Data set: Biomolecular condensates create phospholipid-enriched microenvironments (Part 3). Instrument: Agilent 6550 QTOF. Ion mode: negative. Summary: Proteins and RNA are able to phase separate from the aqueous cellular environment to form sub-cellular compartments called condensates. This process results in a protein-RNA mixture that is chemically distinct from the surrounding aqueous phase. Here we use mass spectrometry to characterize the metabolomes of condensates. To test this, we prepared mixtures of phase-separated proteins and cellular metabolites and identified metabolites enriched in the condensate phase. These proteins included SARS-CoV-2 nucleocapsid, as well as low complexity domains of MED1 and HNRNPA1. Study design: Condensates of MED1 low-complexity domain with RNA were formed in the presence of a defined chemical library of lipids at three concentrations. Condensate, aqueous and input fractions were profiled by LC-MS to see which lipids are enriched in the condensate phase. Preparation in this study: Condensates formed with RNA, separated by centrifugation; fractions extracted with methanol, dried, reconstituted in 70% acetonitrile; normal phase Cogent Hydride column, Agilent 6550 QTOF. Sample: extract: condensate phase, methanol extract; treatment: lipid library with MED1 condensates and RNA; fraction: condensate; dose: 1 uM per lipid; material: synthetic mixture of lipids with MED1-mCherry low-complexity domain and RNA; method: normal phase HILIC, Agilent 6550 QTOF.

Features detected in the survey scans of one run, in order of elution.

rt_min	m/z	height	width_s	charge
0.23	1021.959	3.2e3	26	-
0.26	823.994	3.3e3	14	-
0.29	988.928	3.0e3	18	-
0.34	1024.979	3.4e3	17	-
0.51	1215.981	3.6e3	26	-
0.61	378.017	4.6e4	4	-
0.61	222.040	4.6e4	4	-
0.61	239.020	4.3e4	4	-
0.61	431.087	4.1e4	13	-
0.61	416.037	4.0e4	4	-
0.61	294.060	3.9e4	4	-
0.61	330.026	3.9e4	7	-
0.61	375.045	3.8e4	4	-
0.61	283.999	3.7e4	5	-
0.61	100.934	3.0e4	9	-
0.61	372.032	2.8e4	4	-
0.64	448.031	4.2e4	13	-
0.66	194.990	4.6e4	15	-
0.66	170.992	2.9e4	14	-
0.66	195.906	2.9e4	12	-
0.68	277.180	3.2e4	14	-
0.69	326.993	2.7e4	8	-
0.71	157.123	3.8e4	15	-
0.71	215.067	3.7e4	15	-
0.71	373.014	3.5e4	8	-
0.71	100.004	3.4e4	13	-
0.71	244.989	3.0e4	12	-
0.72	188.983	4.7e4	16	-
0.72	130.993	4.4e4	15	-
0.72	168.985	4.1e4	8	-
0.72	223.134	4.1e4	14	-
0.72	143.082	3.8e4	13	-
0.72	352.217	3.5e4	14	-
0.72	171.139	3.4e4	13	-
0.72	154.948	3.0e4	13	-
0.72	143.108	3.0e4	13	-
0.72	192.991	2.8e4	13	-
0.74	290.099	4.6e4	14	-
0.74	72.993	4.3e4	15	-
0.74	220.989	3.2e4	14	-
0.76	241.108	4.4e4	13	-
0.76	138.985	4.2e4	14	-
0.76	199.170	3.2e4	14	-
0.76	226.994	3.0e4	13	-
0.81	621.129	3.5e4	9	-
0.87	102.951	3.7e4	5	-
0.87	420.881	3.6e4	6	-
0.89	279.163	3.5e4	22	-
0.91	713.316	3.8e4	14	-
0.91	400.896	3.3e4	5	-
0.96	222.885	3.4e4	12	-
1.05	679.406	3.5e4	16	-
1.05	653.376	3.4e4	15	-
1.10	633.293	4.2e4	25	-
1.10	353.213	3.4e4	19	-
1.14	337.185	2.9e4	15	-
1.20	323.170	4.6e4	19	-
1.20	126.953	3.0e4	11	-
1.20	295.137	2.5e4	11	-
1.22	417.073	4.1e4	9	-
1.22	645.324	3.5e4	11	1
1.22	298.035	2.9e4	8	-
1.22	234.990	2.9e4	15	-
1.22	282.040	2.9e4	7	-
1.22	152.987	2.2e4	9	-
1.22	235.005	2.0e4	4	-
1.22	639.257	1.8e4	5	-
1.22	951.431	1.6e4	4	-
1.24	659.341	4.1e4	13	-
1.24	673.356	3.5e4	11	1
1.24	982.992	2.7e4	13	-
1.24	245.986	2.6e4	16	-
1.24	411.092	1.5e4	4	-
1.25	424.177	2.8e4	8	-
1.25	197.049	2.0e4	27	-
1.25	316.001	1.8e4	7	-
1.25	393.194	1.2e4	4	-
1.27	115.921	2.8e4	6	-
1.27	382.130	2.7e4	7	-
1.27	159.919	1.7e4	4	-
1.29	765.365	3.3e4	9	-
1.29	1223.558	2.8e4	5	1
1.29	1181.512	2.8e4	5	1
1.29	404.066	2.7e4	25	-
1.29	998.164	2.2e4	4	-
1.29	984.149	2.1e4	4	-
1.30	955.989	3.8e4	6	-
1.30	194.990	3.5e4	17	-
1.30	757.313	2.9e4	7	-
1.30	244.989	2.4e4	12	-
1.30	785.343	2.3e4	7	-
1.30	956.117	2.0e4	6	-
1.30	970.132	2.0e4	5	-
1.30	942.098	1.9e4	6	-
1.30	552.182	1.6e4	5	-
1.30	1091.371	1.2e4	4	-
1.30	529.020	9.3e3	6	-
1.32	724.975	4.0e4	7	-
1.32	130.993	2.5e4	10	-
1.32	729.281	2.5e4	7	-
